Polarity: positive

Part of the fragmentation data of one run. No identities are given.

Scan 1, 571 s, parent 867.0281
| m/z | rel. int. |
|---|---|
| 785.552 | 100 |
| 786.053 | 80 |
| 786.555 | 38 |
| 787.057 | 12 |
| 787.559 | 3 |

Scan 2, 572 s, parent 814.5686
| m/z | rel. int. |
|---|---|
| 814.571 | 100 |
| 785.552 | 92 |
| 786.049 | 75 |
| 786.558 | 42 |
| 787.063 | 13 |
| 812.596 | 8 |
| 728.016 | 4 |
| 173.155 | 4 |
| 115.110 | 3 |
| 727.501 | 3 |
| 787.540 | 3 |
| 812.092 | 3 |
| 101.069 | 3 |
| 185.132 | 3 |
| 811.038 | 3 |
| 811.570 | 3 |
| 175.130 | 3 |
| 784.372 | 3 |
| 231.195 | 3 |
| 181.083 | 2 |
| 101.093 | 2 |
| 786.771 | 2 |
| 272.698 | 2 |
| 325.216 | 2 |
| 330.274 | 2 |

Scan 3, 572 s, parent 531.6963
| m/z | rel. int. |
|---|---|
| 531.698 | 100 |
| 189.000 | 5 |
| 209.033 | 4 |
| 243.173 | 4 |
| 115.112 | 4 |
| 191.013 | 3 |
| 247.058 | 3 |
| 446.252 | 3 |
| 159.109 | 3 |
| 174.093 | 3 |
| 185.123 | 3 |
| 529.453 | 3 |
| 160.980 | 3 |
| 393.203 | 2 |
| 526.331 | 2 |
| 231.119 | 2 |
| 481.497 | 2 |
| 175.113 | 2 |
| 260.147 | 2 |
| 305.091 | 2 |
| 429.272 | 2 |
| 155.066 | 2 |
| 479.215 | 2 |
| 232.125 | 2 |
| 191.905 | 2 |
| 367.201 | 2 |

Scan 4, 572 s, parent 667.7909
| m/z | rel. int. |
|---|---|
| 667.788 | 100 |
| 666.201 | 23 |
| 665.962 | 11 |
| 665.446 | 8 |
| 137.105 | 7 |
| 371.243 | 6 |
| 467.794 | 6 |
| 166.121 | 6 |
| 389.246 | 6 |
| 215.150 | 5 |
| 582.417 | 5 |
| 655.432 | 5 |
| 665.350 | 5 |
| 217.120 | 5 |
| 302.200 | 5 |
| 515.849 | 5 |
| 624.526 | 5 |
| 625.926 | 5 |
| 173.144 | 4 |
| 272.704 | 4 |
| 445.278 | 4 |
| 446.167 | 4 |
| 467.844 | 4 |
| 563.391 | 4 |
| 173.066 | 4 |
| 446.318 | 4 |
| 606.325 | 4 |
| 427.430 | 4 |

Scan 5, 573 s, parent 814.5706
| m/z | rel. int. |
|---|---|
| 814.570 | 100 |
| 785.549 | 34 |
| 786.052 | 33 |
| 786.553 | 12 |
| 812.598 | 8 |
| 787.061 | 7 |
| 812.092 | 5 |
| 115.112 | 2 |
| 117.090 | 2 |
| 173.155 | 2 |
| 787.558 | 2 |
| 81.030 | 2 |
| 330.241 | 1 |
| 728.003 | 1 |
| 214.156 | 1 |
| 812.659 | 1 |
| 243.174 | 1 |
| 760.173 | 1 |
| 785.841 | 1 |
| 786.141 | 1 |
| 788.066 | 1 |
| 272.706 | 1 |
| 760.823 | 1 |
| 811.571 | 1 |
| 101.069 | 1 |
| 729.005 | 1 |
| 397.685 | 1 |
| 812.284 | 1 |

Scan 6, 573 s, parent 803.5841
| m/z | rel. int. |
|---|---|
| 173.154 | 100 |
| 115.110 | 84 |
| 214.155 | 82 |
| 243.177 | 61 |
| 301.221 | 44 |
| 272.195 | 33 |
| 231.196 | 31 |
| 81.029 | 28 |
| 330.236 | 23 |
| 117.088 | 18 |
| 185.136 | 17 |
| 175.133 | 17 |
| 233.174 | 16 |
| 174.158 | 15 |
| 359.270 | 14 |
| 371.240 | 13 |
| 289.241 | 13 |
| 330.735 | 12 |
| 101.096 | 10 |
| 215.159 | 9 |
| 800.057 | 9 |
| 272.697 | 8 |
| 231.157 | 8 |
| 429.281 | 8 |
| 301.719 | 8 |
| 313.182 | 7 |
| 359.759 | 7 |
| 543.385 | 7 |

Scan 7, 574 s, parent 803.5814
| m/z | rel. int. |
|---|---|
| 173.153 | 100 |
| 214.156 | 90 |
| 115.110 | 77 |
| 243.176 | 71 |
| 231.196 | 65 |
| 272.196 | 62 |
| 81.029 | 44 |
| 185.135 | 38 |
| 117.090 | 28 |
| 301.214 | 27 |
| 101.095 | 25 |
| 369.260 | 23 |
| 800.059 | 17 |
| 330.742 | 17 |
| 174.157 | 15 |
| 233.182 | 15 |
| 359.766 | 15 |
| 330.239 | 14 |
| 601.428 | 14 |
| 371.236 | 14 |
| 301.724 | 12 |
| 289.238 | 12 |
| 389.254 | 12 |
| 745.837 | 12 |
| 774.561 | 12 |
| 799.557 | 11 |
| 311.220 | 10 |
| 427.310 | 10 |

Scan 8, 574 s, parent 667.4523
| m/z | rel. int. |
|---|---|
| 667.455 | 100 |
| 175.135 | 7 |
| 625.427 | 7 |
| 665.948 | 6 |
| 664.437 | 6 |
| 665.460 | 6 |
| 665.149 | 5 |
| 621.416 | 5 |
| 467.304 | 5 |
| 199.154 | 5 |
| 224.168 | 5 |
| 181.083 | 4 |
| 498.995 | 4 |
| 195.146 | 4 |
| 662.603 | 4 |
| 248.166 | 4 |
| 267.839 | 4 |
| 375.236 | 4 |
| 272.132 | 4 |
| 525.854 | 4 |
| 159.127 | 4 |
| 417.275 | 4 |
| 621.376 | 4 |
| 296.169 | 4 |
| 205.078 | 4 |
| 525.820 | 4 |
| 554.365 | 4 |

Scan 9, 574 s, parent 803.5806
| m/z | rel. int. |
|---|---|
| 173.153 | 100 |
| 214.155 | 98 |
| 243.177 | 70 |
| 115.111 | 66 |
| 272.197 | 53 |
| 301.219 | 35 |
| 231.197 | 29 |
| 117.089 | 26 |
| 185.134 | 26 |
| 81.028 | 23 |
| 272.699 | 19 |
| 233.175 | 17 |
| 330.243 | 15 |
| 175.133 | 14 |
| 101.094 | 14 |
| 800.056 | 13 |
| 174.157 | 13 |
| 330.743 | 13 |
| 289.238 | 11 |
| 799.551 | 11 |
| 115.075 | 10 |
| 301.724 | 9 |
| 359.257 | 9 |
| 800.549 | 9 |
| 244.175 | 9 |
| 388.279 | 8 |
| 347.281 | 8 |
| 601.424 | 8 |

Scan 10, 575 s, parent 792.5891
| m/z | rel. int. |
|---|---|
| 117.090 | 100 |
| 175.132 | 66 |
| 173.152 | 55 |
| 115.109 | 55 |
| 233.175 | 40 |
| 790.578 | 21 |
| 231.191 | 18 |
| 174.150 | 17 |
| 788.556 | 15 |
| 791.073 | 14 |
| 291.217 | 13 |
| 465.343 | 11 |
| 101.094 | 11 |
| 115.073 | 11 |
| 349.258 | 10 |
| 790.204 | 10 |
| 241.181 | 9 |
| 407.304 | 8 |
| 789.064 | 8 |
| 99.078 | 7 |
| 176.139 | 7 |
| 203.159 | 7 |
| 231.153 | 7 |
| 639.460 | 6 |
| 790.644 | 6 |
| 788.060 | 6 |
| 102.098 | 6 |
| 118.092 | 6 |

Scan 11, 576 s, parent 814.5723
| m/z | rel. int. |
|---|---|
| 814.572 | 100 |
| 812.594 | 6 |
| 812.094 | 6 |
| 214.154 | 1 |
| 115.111 | 1 |
| 243.175 | 1 |
| 173.152 | 1 |

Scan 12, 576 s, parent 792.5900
| m/z | rel. int. |
|---|---|
| 173.153 | 100 |
| 117.090 | 97 |
| 175.133 | 60 |
| 115.110 | 58 |
| 233.176 | 56 |
| 174.157 | 20 |
| 115.073 | 19 |
| 101.094 | 16 |
| 231.195 | 15 |
| 291.219 | 15 |
| 292.218 | 11 |
| 145.124 | 10 |
| 99.076 | 10 |
| 116.113 | 8 |
| 791.082 | 8 |
| 234.179 | 8 |
| 350.264 | 7 |
| 203.165 | 7 |
| 349.261 | 7 |
| 176.145 | 7 |
| 157.120 | 6 |
| 790.572 | 6 |
| 118.093 | 6 |
| 232.198 | 6 |
| 116.076 | 5 |
| 581.430 | 5 |
| 788.563 | 5 |
| 523.392 | 5 |

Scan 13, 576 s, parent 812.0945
| m/z | rel. int. |
|---|---|
| 812.092 | 100 |
| 115.110 | 19 |
| 214.155 | 17 |
| 785.551 | 17 |
| 231.196 | 13 |
| 371.241 | 12 |
| 173.154 | 12 |
| 786.066 | 12 |
| 809.542 | 12 |
| 243.180 | 11 |
| 803.595 | 11 |
| 117.091 | 10 |
| 369.261 | 10 |
| 81.029 | 8 |
| 387.266 | 8 |
| 808.894 | 8 |
| 804.076 | 8 |
| 561.361 | 8 |
| 272.195 | 7 |
| 389.253 | 7 |

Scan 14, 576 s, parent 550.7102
| m/z | rel. int. |
|---|---|
| 550.711 | 100 |
| 193.013 | 15 |
| 305.138 | 13 |
| 307.141 | 5 |
| 323.134 | 5 |
| 306.139 | 4 |
| 115.110 | 4 |
| 305.179 | 4 |
| 209.034 | 3 |
| 198.975 | 3 |
| 494.023 | 3 |
| 539.737 | 3 |
| 193.116 | 3 |
| 194.020 | 3 |
| 385.288 | 3 |
| 214.154 | 3 |
| 249.061 | 3 |
| 470.694 | 3 |
| 544.820 | 3 |
| 193.996 | 2 |
| 225.935 | 2 |
| 457.312 | 2 |
| 504.285 | 2 |
| 189.001 | 2 |
| 467.714 | 2 |
| 162.077 | 2 |
| 306.801 | 2 |
| 487.946 | 2 |

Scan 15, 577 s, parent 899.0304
| m/z | rel. int. |
|---|---|
| 814.570 | 100 |
| 815.071 | 84 |
| 815.573 | 43 |
| 816.080 | 15 |
| 816.587 | 5 |
| 813.566 | 3 |

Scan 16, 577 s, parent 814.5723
| m/z | rel. int. |
|---|---|
| 814.572 | 100 |
| 812.596 | 5 |
| 812.094 | 5 |
| 173.153 | 1 |
| 243.176 | 1 |
| 214.155 | 1 |
| 115.110 | 1 |

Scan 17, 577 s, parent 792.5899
| m/z | rel. int. |
|---|---|
| 117.089 | 100 |
| 173.153 | 79 |
| 115.111 | 67 |
| 175.133 | 67 |
| 233.174 | 41 |
| 291.217 | 27 |
| 101.094 | 18 |
| 231.196 | 14 |
| 349.259 | 11 |
| 174.151 | 11 |
| 99.080 | 11 |
| 118.094 | 9 |
| 157.124 | 8 |
| 232.184 | 8 |
| 203.167 | 8 |
| 234.177 | 8 |
| 159.133 | 7 |
| 115.074 | 7 |
| 790.576 | 6 |
| 176.138 | 6 |
| 289.237 | 6 |
| 116.115 | 5 |
| 292.222 | 5 |
| 407.298 | 4 |
| 291.248 | 4 |
| 133.084 | 4 |
| 175.100 | 4 |
| 465.336 | 4 |

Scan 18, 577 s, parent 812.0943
| m/z | rel. int. |
|---|---|
| 812.093 | 100 |
| 243.176 | 12 |
| 809.212 | 10 |
| 272.196 | 10 |
| 115.109 | 10 |
| 173.153 | 9 |
| 214.156 | 6 |
| 185.135 | 6 |
| 231.193 | 5 |
| 301.214 | 5 |
| 272.699 | 4 |
| 810.122 | 4 |
| 313.199 | 4 |
| 809.614 | 4 |
| 81.030 | 3 |

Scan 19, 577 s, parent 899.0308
| m/z | rel. int. |
|---|---|
| 814.573 | 100 |
| 815.075 | 90 |
| 815.576 | 46 |
| 816.077 | 14 |
| 816.587 | 5 |

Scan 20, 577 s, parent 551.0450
| m/z | rel. int. |
|---|---|
| 551.044 | 100 |
| 305.138 | 9 |
| 193.013 | 6 |
| 306.147 | 5 |
| 189.003 | 2 |
| 389.250 | 2 |
| 81.031 | 2 |
| 115.109 | 2 |
| 533.072 | 2 |
| 117.089 | 2 |
| 173.150 | 2 |
| 194.021 | 2 |
| 324.163 | 2 |
| 503.297 | 2 |
| 290.164 | 1 |
| 486.378 | 1 |
| 525.590 | 1 |
| 115.094 | 1 |
| 487.457 | 1 |
| 307.104 | 1 |
| 171.096 | 1 |
| 544.095 | 1 |
| 435.281 | 1 |
| 330.752 | 1 |
| 481.220 | 1 |
| 305.176 | 1 |

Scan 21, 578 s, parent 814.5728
| m/z | rel. int. |
|---|---|
| 814.572 | 100 |
| 812.597 | 6 |
| 812.094 | 6 |
| 214.156 | 1 |
| 173.154 | 1 |
| 243.176 | 1 |
| 115.111 | 1 |

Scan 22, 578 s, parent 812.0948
| m/z | rel. int. |
|---|---|
| 812.096 | 100 |
| 173.153 | 16 |
| 115.110 | 13 |
| 243.175 | 11 |
| 272.198 | 9 |
| 214.158 | 8 |
| 117.089 | 5 |
| 809.216 | 5 |
| 185.142 | 5 |
| 371.236 | 5 |
| 301.215 | 5 |
| 621.419 | 5 |
| 719.495 | 5 |
| 679.459 | 5 |
| 795.545 | 4 |

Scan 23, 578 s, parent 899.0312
| m/z | rel. int. |
|---|---|
| 814.573 | 100 |
| 815.074 | 91 |
| 815.577 | 47 |
| 816.077 | 18 |
| 816.576 | 5 |

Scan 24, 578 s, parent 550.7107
| m/z | rel. int. |
|---|---|
| 550.711 | 100 |
| 193.013 | 2 |
| 305.141 | 2 |
| 306.146 | 2 |
| 261.138 | 1 |
| 117.090 | 1 |
| 193.110 | 1 |
| 537.663 | 1 |
| 203.104 | 1 |
| 231.123 | 1 |
| 123.040 | 1 |
| 81.029 | 1 |
| 115.113 | 1 |
| 525.880 | 1 |
| 233.175 | 1 |
| 193.782 | 1 |
| 231.203 | 1 |
| 311.285 | 1 |
| 202.102 | 1 |
| 324.170 | 1 |
| 371.243 | 1 |
| 108.081 | 1 |

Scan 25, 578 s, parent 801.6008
| m/z | rel. int. |
|---|---|
| 214.155 | 100 |
| 173.153 | 90 |
| 243.177 | 78 |
| 115.110 | 67 |
| 272.197 | 55 |
| 185.135 | 40 |
| 301.219 | 34 |
| 231.195 | 31 |
| 81.029 | 29 |
| 117.090 | 25 |
| 272.700 | 18 |
| 330.239 | 15 |
| 233.175 | 15 |
| 174.157 | 12 |
| 101.094 | 11 |
| 330.741 | 11 |
| 429.280 | 11 |
| 371.240 | 10 |
| 175.132 | 9 |
| 800.050 | 9 |
| 301.719 | 9 |
| 799.547 | 9 |
| 289.239 | 9 |
| 359.258 | 8 |
| 369.263 | 8 |
| 311.221 | 8 |
| 347.278 | 7 |
| 159.136 | 7 |

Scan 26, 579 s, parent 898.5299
| m/z | rel. int. |
|---|---|
| 814.572 | 100 |
| 815.074 | 92 |
| 815.576 | 51 |
| 816.075 | 17 |
| 816.577 | 5 |

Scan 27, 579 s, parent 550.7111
| m/z | rel. int. |
|---|---|
| 550.711 | 100 |
| 260.144 | 3 |
| 193.776 | 2 |
| 193.011 | 2 |
| 193.115 | 1 |
| 232.125 | 1 |
| 214.159 | 1 |
| 127.052 | 1 |
| 203.102 | 1 |
| 243.183 | 1 |
| 546.040 | 1 |
| 369.251 | 1 |
| 525.175 | 1 |
| 213.127 | 1 |
| 269.182 | 1 |
| 350.249 | 1 |
| 251.154 | 1 |
| 174.075 | 1 |
| 231.124 | 1 |
| 481.763 | 1 |
| 484.265 | 1 |

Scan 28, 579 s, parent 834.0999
| m/z | rel. int. |
|---|---|
| 173.153 | 100 |
| 115.112 | 60 |
| 231.194 | 52 |
| 243.179 | 43 |
| 272.195 | 38 |
| 117.088 | 33 |
| 214.155 | 32 |
| 301.217 | 26 |
| 174.158 | 22 |
| 233.172 | 21 |
| 301.713 | 17 |
| 330.239 | 16 |
| 272.701 | 15 |
| 185.138 | 13 |
| 302.211 | 13 |
| 359.769 | 11 |
| 445.283 | 10 |
| 371.247 | 9 |
| 737.495 | 9 |
| 327.763 | 8 |
| 446.827 | 8 |
| 805.093 | 8 |
| 232.197 | 7 |
| 601.418 | 7 |
| 273.202 | 7 |
| 359.256 | 7 |

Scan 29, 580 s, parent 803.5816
| m/z | rel. int. |
|---|---|
| 214.155 | 100 |
| 173.154 | 81 |
| 243.176 | 74 |
| 115.110 | 58 |
| 272.197 | 50 |
| 185.135 | 45 |
| 231.196 | 28 |
| 301.218 | 27 |
| 81.029 | 25 |
| 117.090 | 21 |
| 330.239 | 15 |
| 233.175 | 15 |
| 272.699 | 15 |
| 101.095 | 14 |
| 301.720 | 12 |
| 175.133 | 10 |
| 289.236 | 10 |
| 174.155 | 9 |
| 429.282 | 8 |
| 371.239 | 6 |
| 330.742 | 6 |
| 273.199 | 6 |
| 359.260 | 6 |
| 487.325 | 5 |
| 347.278 | 5 |
| 215.158 | 5 |
| 543.388 | 5 |
| 601.428 | 5 |

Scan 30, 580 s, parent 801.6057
| m/z | rel. int. |
|---|---|
| 173.153 | 100 |
| 214.155 | 98 |
| 115.111 | 78 |
| 243.176 | 72 |
| 272.196 | 52 |
| 185.134 | 36 |
| 301.218 | 33 |
| 81.029 | 32 |
| 231.195 | 28 |
| 117.089 | 22 |
| 330.238 | 20 |
| 272.697 | 16 |
| 429.281 | 16 |
| 233.175 | 15 |
| 175.132 | 14 |
| 101.094 | 14 |
| 371.240 | 12 |
| 369.260 | 11 |
| 174.157 | 11 |
| 289.236 | 10 |
| 301.719 | 10 |
| 543.383 | 9 |
| 427.303 | 9 |
| 485.346 | 8 |
| 359.262 | 8 |
| 503.357 | 7 |
| 387.272 | 7 |
| 601.428 | 7 |

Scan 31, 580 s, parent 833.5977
| m/z | rel. int. |
|---|---|
| 173.153 | 100 |
| 115.111 | 60 |
| 243.178 | 55 |
| 214.155 | 52 |
| 272.201 | 40 |
| 231.196 | 38 |
| 301.216 | 27 |
| 117.091 | 25 |
| 81.028 | 25 |
| 233.175 | 24 |
| 272.697 | 19 |
| 388.787 | 14 |
| 330.234 | 12 |
| 185.134 | 11 |
| 301.722 | 11 |
| 330.743 | 10 |
| 804.582 | 10 |
| 429.284 | 9 |
| 804.085 | 9 |
| 359.258 | 8 |
| 99.075 | 8 |
| 543.389 | 7 |
| 289.235 | 7 |
| 831.579 | 7 |
| 175.134 | 7 |
| 291.225 | 7 |
| 101.093 | 7 |
| 215.161 | 7 |

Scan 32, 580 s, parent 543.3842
| m/z | rel. int. |
|---|---|
| 173.152 | 100 |
| 214.153 | 80 |
| 115.109 | 76 |
| 243.174 | 73 |
| 301.216 | 69 |
| 185.138 | 44 |
| 117.088 | 37 |
| 272.193 | 37 |
| 255.159 | 34 |
| 233.171 | 34 |
| 231.195 | 32 |
| 437.293 | 32 |
| 81.029 | 28 |
| 466.328 | 25 |
| 429.284 | 24 |
| 247.171 | 23 |
| 301.726 | 19 |
| 487.314 | 19 |
| 408.785 | 18 |
| 467.317 | 17 |
| 82.033 | 16 |
| 193.785 | 14 |
| 331.199 | 14 |

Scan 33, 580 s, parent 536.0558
| m/z | rel. int. |
|---|---|
| 117.089 | 100 |
| 115.109 | 51 |
| 81.029 | 45 |
| 233.172 | 44 |
| 173.154 | 43 |
| 175.137 | 39 |
| 186.122 | 35 |
| 215.144 | 32 |
| 118.095 | 19 |
| 487.319 | 18 |
| 185.135 | 14 |
| 429.288 | 13 |
| 108.086 | 12 |
| 116.112 | 12 |
| 244.165 | 11 |
| 281.310 | 10 |
| 232.178 | 10 |
| 226.951 | 9 |
| 505.340 | 9 |
| 166.129 | 9 |
| 203.161 | 9 |
| 231.192 | 9 |
| 291.215 | 9 |
| 157.104 | 8 |
| 533.353 | 8 |
| 309.226 | 8 |
| 224.169 | 8 |
| 494.974 | 8 |

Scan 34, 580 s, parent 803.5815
| m/z | rel. int. |
|---|---|
| 214.155 | 100 |
| 243.176 | 79 |
| 173.153 | 79 |
| 115.110 | 59 |
| 185.134 | 47 |
| 272.197 | 47 |
| 231.195 | 26 |
| 301.218 | 26 |
| 81.029 | 25 |
| 117.090 | 21 |
| 272.698 | 17 |
| 233.174 | 15 |
| 330.239 | 15 |
| 174.157 | 11 |
| 101.094 | 11 |
| 175.132 | 11 |
| 301.719 | 10 |
| 429.281 | 8 |
| 289.237 | 8 |
| 371.241 | 7 |
| 330.741 | 6 |
| 359.259 | 6 |
| 369.263 | 6 |
| 215.157 | 6 |
| 347.279 | 6 |
| 487.324 | 5 |
| 244.177 | 5 |
| 543.387 | 5 |

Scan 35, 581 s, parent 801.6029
| m/z | rel. int. |
|---|---|
| 173.153 | 100 |
| 214.155 | 92 |
| 243.176 | 71 |
| 115.110 | 71 |
| 185.134 | 47 |
| 272.197 | 46 |
| 301.217 | 33 |
| 231.196 | 32 |
| 81.029 | 31 |
| 117.089 | 21 |
| 330.240 | 17 |
| 233.175 | 17 |
| 272.698 | 16 |
| 101.094 | 16 |
| 429.281 | 15 |
| 174.157 | 15 |
| 369.260 | 11 |
| 175.131 | 11 |
| 371.241 | 10 |
| 301.718 | 10 |
| 485.342 | 10 |
| 289.237 | 10 |
| 445.315 | 8 |
| 330.740 | 8 |
| 487.324 | 8 |
| 311.220 | 8 |
| 543.387 | 8 |
| 427.301 | 7 |

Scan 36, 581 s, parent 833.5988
| m/z | rel. int. |
|---|---|
| 173.153 | 100 |
| 214.155 | 41 |
| 115.110 | 39 |
| 272.197 | 36 |
| 243.177 | 32 |
| 301.216 | 30 |
| 231.194 | 25 |
| 116.115 | 18 |
| 330.741 | 18 |
| 101.094 | 15 |
| 117.088 | 14 |
| 330.241 | 14 |
| 185.134 | 13 |
| 175.133 | 11 |
| 487.320 | 11 |
| 233.173 | 10 |
| 174.156 | 10 |
| 804.081 | 9 |
| 659.467 | 9 |
| 543.382 | 9 |
| 804.588 | 9 |
| 81.027 | 8 |
| 803.596 | 8 |
| 371.236 | 8 |
| 272.698 | 8 |
| 388.277 | 8 |
| 359.264 | 7 |
| 99.080 | 7 |

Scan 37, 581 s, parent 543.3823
| m/z | rel. int. |
|---|---|
| 214.155 | 100 |
| 81.028 | 87 |
| 173.152 | 68 |
| 185.133 | 60 |
| 272.197 | 60 |
| 243.170 | 44 |
| 301.220 | 40 |
| 117.089 | 33 |
| 174.157 | 28 |
| 115.109 | 27 |
| 101.095 | 27 |
| 301.717 | 26 |
| 244.177 | 24 |
| 408.276 | 23 |
| 272.700 | 23 |
| 82.032 | 18 |
| 231.187 | 17 |
| 330.236 | 16 |
| 487.330 | 15 |
| 438.303 | 15 |
| 319.182 | 15 |
| 379.256 | 15 |
| 430.305 | 14 |
| 486.337 | 14 |
| 247.171 | 14 |
| 289.230 | 14 |
| 331.204 | 12 |
| 371.243 | 12 |

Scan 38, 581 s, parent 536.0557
| m/z | rel. int. |
|---|---|
| 117.089 | 100 |
| 175.134 | 52 |
| 233.170 | 36 |
| 81.030 | 34 |
| 173.154 | 31 |
| 115.111 | 28 |
| 186.126 | 26 |
| 214.155 | 19 |
| 115.072 | 12 |
| 243.179 | 11 |
| 157.102 | 10 |
| 118.091 | 9 |
| 234.181 | 8 |
| 176.132 | 8 |
| 244.164 | 8 |
| 371.240 | 8 |
| 251.186 | 8 |
| 289.241 | 7 |
| 349.251 | 7 |
| 291.210 | 7 |
| 389.250 | 6 |
| 533.352 | 6 |
| 82.032 | 6 |
| 313.162 | 6 |
| 215.143 | 6 |
| 97.061 | 6 |
| 108.084 | 6 |
| 185.135 | 6 |

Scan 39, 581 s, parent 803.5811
| m/z | rel. int. |
|---|---|
| 214.156 | 100 |
| 173.154 | 87 |
| 243.176 | 81 |
| 272.198 | 55 |
| 115.111 | 54 |
| 185.134 | 47 |
| 301.219 | 31 |
| 231.195 | 27 |
| 81.029 | 22 |
| 272.699 | 20 |
| 117.090 | 20 |
| 233.175 | 14 |
| 330.239 | 14 |
| 101.095 | 13 |
| 301.719 | 12 |
| 174.157 | 11 |
| 175.133 | 11 |
| 289.238 | 10 |
| 429.281 | 8 |
| 371.240 | 6 |
| 359.258 | 6 |
| 244.177 | 6 |
| 330.742 | 6 |
| 369.263 | 6 |
| 215.159 | 6 |
| 232.199 | 5 |
| 543.384 | 5 |
| 159.139 | 5 |

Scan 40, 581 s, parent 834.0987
| m/z | rel. int. |
|---|---|
| 173.153 | 100 |
| 115.110 | 71 |
| 272.197 | 44 |
| 243.177 | 32 |
| 214.154 | 30 |
| 231.196 | 24 |
| 185.137 | 22 |
| 301.220 | 21 |
| 301.718 | 18 |
| 117.089 | 16 |
| 427.310 | 12 |
| 446.319 | 11 |
| 273.189 | 11 |
| 347.288 | 11 |
| 330.747 | 10 |
| 174.159 | 10 |
| 795.542 | 9 |
| 175.132 | 9 |
| 311.221 | 9 |
| 330.244 | 9 |
| 298.745 | 8 |
| 272.700 | 8 |
| 429.288 | 7 |
| 804.579 | 7 |
| 232.196 | 7 |
| 779.533 | 7 |
| 101.091 | 7 |
| 215.160 | 7 |

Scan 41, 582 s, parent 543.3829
| m/z | rel. int. |
|---|---|
| 214.156 | 100 |
| 81.029 | 75 |
| 185.136 | 72 |
| 243.176 | 56 |
| 115.110 | 52 |
| 272.199 | 50 |
| 173.154 | 44 |
| 117.088 | 39 |
| 301.218 | 37 |
| 272.698 | 27 |
| 369.265 | 23 |
| 495.839 | 22 |
| 231.194 | 20 |
| 202.104 | 16 |
| 485.343 | 16 |
| 215.150 | 15 |
| 233.194 | 15 |
| 428.810 | 15 |
| 515.853 | 15 |
| 466.330 | 15 |
| 330.741 | 14 |
| 233.175 | 13 |
| 301.714 | 13 |
| 216.152 | 12 |
| 175.138 | 12 |
| 437.304 | 12 |
| 223.123 | 11 |
| 321.202 | 11 |

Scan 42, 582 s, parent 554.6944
| m/z | rel. int. |
|---|---|
| 551.380 | 100 |
| 551.711 | 41 |
| 554.696 | 21 |
| 551.042 | 16 |
| 552.051 | 12 |
| 173.154 | 6 |
| 191.024 | 5 |
| 552.371 | 5 |
| 365.148 | 4 |
| 185.135 | 4 |
| 455.758 | 4 |
| 550.713 | 4 |
| 207.016 | 3 |
| 301.219 | 3 |
| 347.130 | 3 |
| 247.040 | 3 |
| 249.060 | 3 |
| 307.104 | 2 |
| 539.308 | 2 |
| 193.112 | 2 |
| 405.177 | 2 |
| 486.340 | 2 |
| 329.184 | 2 |

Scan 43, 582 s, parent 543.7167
| m/z | rel. int. |
|---|---|
| 81.028 | 100 |
| 243.176 | 99 |
| 272.197 | 80 |
| 214.152 | 70 |
| 185.132 | 55 |
| 173.153 | 54 |
| 231.196 | 51 |
| 115.111 | 48 |
| 301.219 | 39 |
| 117.090 | 36 |
| 247.171 | 32 |
| 330.239 | 26 |
| 272.697 | 20 |
| 273.202 | 18 |
| 524.369 | 17 |
| 408.272 | 16 |
| 350.238 | 15 |
| 379.265 | 15 |
| 359.273 | 14 |
| 193.114 | 13 |
| 347.290 | 13 |
| 487.326 | 13 |
| 389.252 | 12 |
| 305.144 | 11 |
| 233.179 | 11 |
| 371.244 | 11 |
| 486.840 | 11 |

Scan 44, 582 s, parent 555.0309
| m/z | rel. int. |
|---|---|
| 555.028 | 100 |
| 551.712 | 74 |
| 552.051 | 59 |
| 551.379 | 44 |
| 553.383 | 20 |
| 115.113 | 18 |
| 552.383 | 17 |
| 189.006 | 14 |
| 191.016 | 13 |
| 305.086 | 13 |
| 369.257 | 13 |
| 231.194 | 13 |
| 551.042 | 13 |
| 161.011 | 13 |
| 553.411 | 12 |
| 193.017 | 12 |
| 209.011 | 11 |
| 81.029 | 11 |
| 160.982 | 11 |
| 249.058 | 11 |
| 209.033 | 10 |
| 446.749 | 10 |
| 185.135 | 9 |
| 247.047 | 9 |
| 289.098 | 9 |
| 173.154 | 9 |
| 307.082 | 8 |
| 447.239 | 8 |

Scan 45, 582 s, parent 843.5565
| m/z | rel. int. |
|---|---|
| 814.572 | 100 |
| 815.073 | 81 |
| 815.571 | 39 |
| 843.551 | 36 |
| 816.076 | 15 |
| 841.614 | 11 |
| 816.588 | 5 |
| 101.068 | 4 |
| 173.151 | 3 |
| 815.163 | 3 |
| 173.078 | 3 |
| 117.089 | 3 |
| 841.056 | 3 |
| 814.680 | 3 |
| 214.155 | 3 |
| 840.592 | 2 |
| 81.028 | 2 |
| 814.279 | 2 |
| 445.280 | 2 |
| 831.053 | 2 |
| 838.343 | 2 |
| 841.258 | 2 |

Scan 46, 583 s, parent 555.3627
| m/z | rel. int. |
|---|---|
| 555.363 | 100 |
| 552.048 | 42 |
| 115.110 | 17 |
| 553.382 | 17 |
| 173.153 | 14 |
| 247.046 | 13 |
| 191.022 | 9 |
| 81.031 | 8 |
| 185.131 | 8 |
| 203.095 | 7 |
| 552.711 | 7 |
| 214.154 | 7 |
| 249.037 | 7 |
| 551.045 | 7 |
| 189.006 | 6 |
| 307.095 | 6 |
| 117.094 | 6 |
| 163.964 | 6 |
| 232.194 | 6 |
| 305.093 | 6 |
| 231.194 | 5 |
| 455.249 | 5 |
| 551.716 | 5 |
| 193.110 | 4 |
| 209.009 | 4 |
| 428.255 | 4 |
| 249.062 | 4 |
| 552.385 | 4 |

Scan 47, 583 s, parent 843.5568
| m/z | rel. int. |
|---|---|
| 814.570 | 100 |
| 815.075 | 78 |
| 815.575 | 36 |
| 816.078 | 15 |
| 816.577 | 7 |
| 841.604 | 6 |
| 115.115 | 4 |
| 101.069 | 3 |
| 173.153 | 3 |
| 815.003 | 3 |
| 313.197 | 2 |
| 399.303 | 2 |
| 815.370 | 2 |
| 816.962 | 2 |
| 829.292 | 2 |

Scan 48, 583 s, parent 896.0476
| m/z | rel. int. |
|---|---|
| 814.572 | 100 |
| 815.073 | 85 |
| 815.574 | 40 |
| 816.077 | 12 |
| 816.580 | 4 |

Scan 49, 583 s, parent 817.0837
| m/z | rel. int. |
|---|---|
| 814.573 | 100 |
| 815.074 | 96 |
| 815.576 | 50 |

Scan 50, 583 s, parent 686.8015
| m/z | rel. int. |
|---|---|
| 686.802 | 100 |
| 117.092 | 16 |
| 352.165 | 15 |
| 683.256 | 15 |
| 108.084 | 14 |
| 403.241 | 12 |
| 433.261 | 11 |
| 80.973 | 10 |
| 215.147 | 10 |
| 313.720 | 10 |
| 213.159 | 10 |
| 363.209 | 10 |
| 431.291 | 10 |
| 535.350 | 10 |
| 193.086 | 9 |
| 331.219 | 9 |
| 351.728 | 8 |
| 519.104 | 8 |
| 521.194 | 8 |
| 175.130 | 8 |
| 255.122 | 8 |
| 381.240 | 8 |
| 585.492 | 8 |
| 99.040 | 7 |
| 264.909 | 7 |
| 439.188 | 7 |
| 332.867 | 7 |
| 383.297 | 7 |

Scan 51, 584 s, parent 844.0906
| m/z | rel. int. |
|---|---|
| 844.090 | 100 |
| 814.571 | 87 |
| 815.072 | 78 |
| 815.576 | 38 |
| 842.584 | 20 |
| 841.117 | 13 |
| 841.610 | 13 |
| 842.118 | 11 |
| 816.083 | 8 |
| 173.153 | 5 |
| 101.067 | 5 |
| 757.026 | 4 |
| 816.573 | 4 |
| 840.574 | 3 |
| 87.052 | 3 |
| 842.069 | 3 |
| 842.519 | 3 |
| 756.523 | 3 |
| 757.529 | 3 |
| 117.089 | 2 |
| 388.284 | 2 |
| 841.880 | 2 |
| 835.346 | 2 |
| 833.723 | 2 |
| 115.111 | 2 |
| 339.244 | 2 |
| 818.595 | 2 |
